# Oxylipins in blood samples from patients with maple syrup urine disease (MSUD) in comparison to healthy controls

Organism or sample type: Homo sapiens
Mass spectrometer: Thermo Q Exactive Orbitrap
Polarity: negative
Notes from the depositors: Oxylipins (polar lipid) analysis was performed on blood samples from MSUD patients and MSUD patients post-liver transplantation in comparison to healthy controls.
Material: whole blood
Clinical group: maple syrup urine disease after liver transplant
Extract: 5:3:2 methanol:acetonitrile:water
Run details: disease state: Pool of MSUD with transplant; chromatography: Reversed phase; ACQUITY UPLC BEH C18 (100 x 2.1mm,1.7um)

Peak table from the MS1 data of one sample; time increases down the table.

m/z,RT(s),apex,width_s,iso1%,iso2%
411.043,46,4.1e5,4,-,-
356.992,46,4.0e5,6,-,-
742.068,46,3.1e5,4,-,-
482.974,46,3.1e5,5,40,-
427.014,46,3.0e5,5,-,-
367.010,46,3.0e5,6,-,-
305.069,46,2.5e5,5,-,-
153.867,46,2.3e5,5,-,-
285.989,46,2.2e5,7,-,-
115.919,46,2.1e5,6,-,-
323.029,46,2.1e5,5,-,-
474.923,46,1.9e5,4,-,-
337.020,46,1.9e5,4,-,-
145.037,46,1.9e5,5,-,-
385.957,46,1.9e5,6,-,-
121.039,46,1.8e5,4,-,-
159.113,46,1.7e5,5,-,-
164.839,46,1.7e5,4,-,-
203.103,46,1.6e5,5,-,-
175.035,46,1.6e5,5,-,-
709.119,46,1.6e5,4,-,-
442.018,46,1.6e5,5,-,-
264.997,46,1.6e5,2,-,-
288.949,46,1.6e5,2,-,-
650.104,46,1.6e5,4,-,-
157.097,46,1.4e5,4,-,-
152.045,46,1.4e5,2,-,-
506.992,46,1.4e5,5,-,-
514.084,46,1.3e5,1,-,-
206.869,46,1.2e5,4,-,-
404.054,46,1.2e5,3,-,-
594.877,46,1.2e5,5,-,-
172.027,46,1.2e5,3,-,-
162.892,46,1.2e5,6,-,-
694.103,46,1.2e5,3,-,-
499.037,46,1.1e5,3,-,-
124.990,46,1.1e5,3,-,-
403.951,46,1.1e5,5,-,-
289.068,46,1.1e5,4,-,-
385.999,46,9.8e4,2,-,-
436.901,46,9.8e4,3,-,-
354.061,46,4.8e5,6,-,-
315.042,46,4.8e5,5,-,-
362.051,46,3.9e5,5,-,-
606.074,46,3.9e5,5,23,-
134.942,46,3.7e5,5,-,-
448.999,46,3.6e5,5,-,-
241.012,46,3.3e5,6,-,-
232.902,46,2.9e5,5,-,-
170.892,46,2.7e5,5,-,-
479.929,46,2.6e5,4,-,-
246.941,46,2.6e5,6,-,-
216.928,46,2.5e5,5,-,-
154.918,46,2.1e5,5,-,-
193.815,46,2.1e5,5,-,-
434.903,46,2.1e5,5,-,-
459.112,46,2.1e5,3,-,-
515.068,46,2.1e5,3,-,-
638.147,46,2.0e5,3,-,-
162.841,46,2.0e5,5,-,-
636.086,46,1.9e5,4,-,-
321.064,46,1.9e5,2,-,-
677.086,46,1.9e5,4,-,-
300.049,46,1.9e5,5,-,-
213.016,46,1.9e5,4,-,-
360.867,46,1.8e5,5,-,-
499.955,46,1.8e5,4,-,-
319.043,46,1.7e5,5,-,-
605.156,46,1.6e5,3,-,-
674.041,46,1.5e5,4,-,-
199.001,46,1.5e5,3,-,-
369.983,46,1.5e5,5,-,-
437.930,46,1.4e5,5,-,-
318.512,46,1.4e5,4,-,-
699.069,46,1.3e5,3,-,-
155.045,46,1.3e5,3,-,-
110.035,46,1.2e5,3,-,-
288.120,46,1.1e5,4,-,-
172.889,46,1.1e5,4,-,-
483.063,46,1.1e5,3,-,-
256.015,46,1.1e5,4,-,-
729.998,46,1.0e5,4,-,-
306.835,46,9.8e4,4,-,-
176.935,46,4.8e5,6,-,-
163.027,46,3.5e5,4,-,-
444.034,46,2.2e5,5,-,-
152.011,46,2.2e5,4,-,-
692.042,46,2.2e5,4,-,-
158.924,46,1.9e5,4,-,-
695.087,46,1.8e5,3,-,-
175.027,46,1.7e5,3,-,-
400.886,46,1.7e5,5,-,-
139.050,46,1.5e5,5,-,-
517.037,46,1.5e5,3,-,-
161.011,46,1.4e5,4,-,-
166.061,46,1.3e5,3,-,-
658.068,46,1.1e5,3,-,-
160.892,46,1.0e5,3,-,-
277.023,46,9.9e4,3,-,-
381.969,46,9.3e4,3,-,-
159.893,46,9.1e4,4,-,-
194.946,47,3.7e5,5,-,-
207.014,47,2.5e5,5,-,-
125.034,47,2.1e5,6,-,-
588.075,47,1.7e5,5,-,-
594.999,47,1.7e5,5,-,-
304.923,47,1.6e5,4,-,-
266.967,47,1.6e5,4,-,-
329.031,47,1.6e5,5,-,-
232.893,47,1.4e5,4,-,-
654.124,47,1.3e5,5,-,-
165.024,47,1.2e5,3,-,-
302.052,47,1.0e5,2,-,-
208.866,47,9.4e4,2,-,-
300.040,47,8.8e4,3,-,-
604.070,47,3.5e5,6,-,-
211.001,47,3.0e5,6,-,-
379.972,47,2.6e5,5,-,-
631.080,47,2.0e5,4,-,-
463.955,47,1.7e5,4,-,-
155.864,47,1.7e5,4,-,-
411.030,47,1.6e5,5,-,-
429.011,47,1.6e5,5,-,-
612.999,47,1.5e5,4,-,-
313.053,47,1.4e5,5,-,-
687.035,47,1.1e5,4,-,-
462.085,47,1.1e5,3,-,-
476.075,47,1.0e5,1,-,-
123.042,47,9.5e4,2,-,-
521.102,47,7.8e4,2,-,-
445.978,47,6.8e4,2,-,-
201.801,47,4.6e5,5,-,-
579.026,47,1.8e5,4,-,-
402.994,47,1.5e5,6,-,-
640.134,47,1.4e5,4,-,-
448.987,47,1.1e5,2,-,-
304.906,47,1.0e5,4,-,-
114.055,47,9.6e4,3,-,-
207.050,47,8.8e4,4,-,-
647.910,47,7.8e4,3,-,-
404.043,48,1.9e5,4,-,-
380.016,48,1.9e5,5,-,-
136.963,48,1.5e5,5,-,-
216.918,48,1.4e5,4,-,-
148.963,48,1.2e5,4,-,-
391.009,48,8.5e4,2,-,-
497.045,48,8.4e4,3,-,-
175.071,48,8.3e4,2,-,-
232.883,48,7.9e4,4,-,-
422.868,48,7.1e4,3,-,-
304.914,48,6.7e4,2,-,-
557.043,48,1.5e5,4,-,-
362.929,48,1.4e5,4,-,-
427.006,48,1.2e5,3,-,-
683.991,48,1.1e5,4,-,-
350.997,48,7.0e4,2,-,-
445.006,49,1.9e5,3,-,-
194.936,49,1.6e5,4,-,-
436.954,49,8.9e4,3,-,-
609.954,49,1.7e5,4,-,-
216.909,49,8.7e4,2,-,-
400.874,49,6.9e4,3,-,-
362.919,49,1.4e5,3,-,-
194.927,49,1.3e5,2,-,-
530.911,49,6.0e4,2,-,-
576.911,49,6.0e4,4,-,-
124.014,52,1.9e5,2,-,-
105.018,52,1.9e5,2,-,-
133.049,52,2.7e5,1,-,-
196.061,52,2.7e5,1,-,-
120.019,52,2.4e5,7,-,-
162.077,52,1.5e5,14,-,-
158.045,52,1.5e5,3,-,-
390.134,52,5.2e5,2,-,-
338.067,52,5.1e5,5,-,-
373.209,52,4.9e5,1,-,-
293.115,52,4.9e5,1,-,-
153.066,52,4.7e5,4,-,-
169.061,52,4.7e5,2,-,-
131.034,52,4.5e5,1,-,-
229.155,52,4.5e5,2,-,-
300.005,52,4.4e5,5,-,-
229.058,52,4.2e5,2,-,-
129.018,52,4.1e5,2,-,-
184.061,52,4.1e5,2,-,-
392.150,52,4.0e5,2,-,-
195.050,52,3.7e5,4,-,-
239.059,52,3.7e5,2,-,-
652.194,52,3.6e5,2,-,-
298.070,52,3.4e5,2,-,-
214.072,52,3.3e5,1,-,-
277.015,52,3.3e5,2,-,-
279.099,52,3.0e5,1,-,-
254.080,52,2.9e5,1,-,-
227.103,52,2.9e5,2,-,-
150.055,52,2.8e5,3,-,-
187.108,52,2.8e5,1,-,-
243.044,52,2.7e5,2,-,-
328.059,52,2.7e5,3,-,-
272.089,52,2.7e5,2,-,-
235.072,52,2.7e5,1,-,-
144.065,52,2.6e5,4,-,-
261.055,52,2.6e5,2,-,-
171.113,52,2.6e5,1,-,-
212.056,52,2.6e5,1,-,-
144.029,52,2.6e5,2,-,-
332.093,52,2.5e5,2,-,-
364.119,52,2.5e5,1,-,-
160.061,52,2.5e5,2,-,-
165.041,52,2.5e5,2,-,-
116.049,52,2.4e5,2,-,-
110.023,52,2.4e5,13,-,-
423.153,52,2.4e5,1,-,-
261.039,52,2.4e5,6,-,-
157.061,52,2.4e5,59,-,-
125.023,52,2.3e5,2,-,-
384.107,52,2.3e5,1,-,-
247.039,52,2.3e5,1,-,-
217.012,52,2.3e5,2,-,-
474.155,52,2.2e5,2,-,-
186.044,52,2.2e5,2,-,-
168.066,52,2.0e5,2,-,-
446.160,52,2.0e5,3,-,-
247.093,52,2.0e5,5,-,-
476.135,52,2.0e5,1,-,-
302.052,52,1.9e5,2,-,-
448.140,52,1.9e5,2,-,-
160.043,52,1.9e5,1,-,-
241.012,52,1.9e5,11,-,-
246.017,52,1.9e5,2,-,-
171.040,52,1.8e5,2,-,-
187.001,52,1.8e5,3,-,-
709.118,52,1.7e5,4,-,-
378.098,52,1.7e5,1,-,-
362.103,52,1.7e5,1,-,-
304.061,52,1.6e5,2,-,-
217.082,52,1.6e5,1,-,-
279.039,52,1.6e5,1,-,-
174.040,52,1.6e5,1,-,-
211.001,52,1.6e5,15,-,-
161.011,52,1.5e5,4,-,-
188.056,52,1.5e5,6,-,-
478.150,52,1.5e5,1,-,-
185.993,52,1.5e5,2,-,-
199.072,52,1.4e5,17,-,-
173.008,52,1.3e5,2,-,-
230.068,52,1.2e5,4,-,-
154.025,52,1.2e5,1,-,-
158.081,52,1.2e5,2,-,-
140.034,52,1.2e5,2,-,-
358.127,52,1.1e5,1,-,-
108.019,53,5.0e5,20,-,-
633.128,53,4.8e5,5,25,-
367.010,53,4.6e5,11,-,-
188.986,53,4.2e5,3,-,-
649.101,53,4.1e5,3,27,-
187.062,53,3.9e5,7,-,-
180.077,53,3.6e5,61,-,-
340.993,53,3.6e5,13,-,-
315.042,53,3.4e5,9,-,-
316.151,53,3.0e5,2,-,-
166.050,53,2.9e5,7,-,-
371.001,53,2.8e5,10,-,-
145.013,53,2.8e5,3,-,-
476.171,53,2.6e5,2,-,-
275.018,53,2.6e5,10,-,-
269.088,53,2.4e5,2,-,-
222.030,53,2.3e5,3,-,-
162.956,53,2.3e5,3,-,-
273.073,53,2.3e5,4,-,-
689.995,53,2.2e5,2,-,-
261.073,53,2.1e5,8,-,-
208.983,53,2.1e5,3,-,-
142.061,53,2.1e5,5,-,-
196.072,53,2.0e5,8,-,-
163.027,53,2.0e5,4,-,-
232.084,53,2.0e5,7,-,-
183.015,53,1.9e5,4,-,-
182.056,53,1.9e5,6,-,-
263.008,53,1.9e5,2,-,-
190.038,53,1.9e5,5,-,-
305.070,53,1.9e5,5,-,-
271.070,53,1.7e5,2,-,-
177.022,53,1.6e5,1,-,-
176.022,53,1.6e5,5,-,-
167.045,53,1.5e5,7,-,-
389.062,53,1.5e5,6,-,-
354.084,53,1.5e5,1,-,-
190.061,53,1.4e5,15,-,-
231.088,53,1.4e5,10,-,-
209.067,53,1.4e5,6,-,-
118.050,53,1.4e5,12,-,-
173.056,53,1.4e5,7,-,-
163.050,53,1.3e5,8,-,-
184.072,53,1.3e5,20,-,-
488.171,53,1.3e5,2,-,-
639.131,53,1.3e5,7,-,-
126.018,53,1.1e5,7,-,-
226.083,53,1.1e5,3,-,-
229.083,53,1.0e5,3,-,-
177.040,53,1.0e5,6,-,-
384.996,53,3.5e5,7,-,-
126.030,53,3.1e5,15,-,-
112.039,53,2.6e5,61,-,-
151.061,53,2.6e5,8,-,-
558.064,53,2.4e5,8,-,-
232.059,53,1.8e5,3,-,-
101.023,53,1.7e5,16,-,-
131.045,53,1.7e5,9,-,-
167.056,53,1.5e5,10,-,-
208.952,53,1.2e5,15,-,-
695.087,53,1.0e5,5,-,-
224.957,53,9.5e4,2,-,-
152.045,53,5.2e5,9,-,-
108.901,53,4.3e5,4,-,-
604.070,53,3.3e5,12,-,-
132.945,53,3.1e5,5,-,-
172.027,53,2.8e5,5,-,-
354.993,53,2.8e5,14,-,-
606.075,53,2.4e5,7,-,-
420.974,53,2.1e5,4,-,-
148.979,53,2.1e5,4,-,-
116.034,53,2.1e5,8,-,-
198.074,53,1.6e5,2,-,-
214.048,53,1.3e5,5,-,-
497.045,53,1.2e5,10,-,-
172.985,53,9.9e4,3,-,-
136.890,54,4.7e5,7,-,-
133.039,54,4.7e5,17,-,-
154.927,54,4.4e5,8,-,-
155.045,54,4.3e5,7,-,-
119.024,54,4.2e5,8,-,-
178.061,54,4.1e5,13,-,-
157.051,54,4.0e5,12,-,-
404.999,54,3.9e5,6,-,-
163.839,54,3.6e5,6,-,-
193.072,54,3.4e5,6,-,-
114.018,54,3.3e5,24,-,-
154.918,54,3.2e5,10,-,-
123.019,54,3.2e5,11,-,-
401.954,54,3.2e5,12,-,-
138.030,54,3.0e5,7,-,-
116.024,54,2.9e5,16,-,-
157.011,54,2.7e5,5,-,-
201.077,54,2.5e5,10,-,-
129.029,54,2.4e5,24,-,-
170.901,54,2.4e5,5,-,-
110.898,54,2.3e5,4,-,-
137.045,54,2.3e5,8,-,-
105.044,54,2.1e5,62,-,-
385.957,54,2.0e5,5,-,-
351.021,54,1.9e5,7,-,-
194.056,54,1.8e5,7,-,-
170.892,54,1.7e5,6,-,-
168.040,54,1.7e5,9,-,-
243.087,54,1.6e5,4,-,-
225.061,54,1.5e5,7,-,-
175.072,54,1.5e5,20,-,-
402.995,54,1.4e5,21,-,-
156.040,54,1.1e5,8,-,-
223.083,54,1.1e5,6,-,-
171.005,54,1.0e5,3,-,-
233.078,54,5.1e5,13,-,-
427.026,54,5.0e5,19,-,-
368.009,54,4.2e5,12,-,-
176.935,54,3.4e5,41,-,-
165.836,54,3.4e5,7,-,-
445.018,54,3.3e5,5,-,-
335.048,54,2.9e5,8,-,-
348.998,54,2.8e5,10,-,-
164.034,54,2.8e5,2,-,-
207.088,54,2.1e5,15,-,-
588.075,54,1.7e5,11,-,-
504.166,54,1.6e5,3,-,-
158.924,54,1.6e5,41,-,-
379.972,54,1.6e5,8,-,-
194.936,54,1.4e5,9,-,-
216.928,54,1.4e5,9,-,-
156.056,54,1.3e5,6,-,-
403.950,54,1.2e5,8,-,-
218.997,54,1.2e5,2,-,-
167.833,54,1.1e5,6,-,-
362.051,54,2.4e5,12,-,-
692.042,54,2.3e5,8,-,-
417.928,54,2.2e5,4,-,-
356.992,54,2.0e5,12,-,-
579.027,54,1.8e5,25,-,-
162.841,54,1.7e5,6,-,-
613.000,54,1.6e5,15,-,-
437.930,54,1.2e5,4,-,-
380.016,54,1.2e5,7,-,-
463.978,54,1.1e5,3,-,-
411.044,54,1.0e5,7,-,-
195.113,55,2.8e5,3,-,-
329.030,55,1.9e5,13,-,-
208.072,55,1.4e5,8,-,-
189.077,55,5.2e5,7,-,-
171.067,55,4.5e5,20,-,-
308.978,55,4.2e5,13,-,-
389.051,55,3.8e5,9,-,-
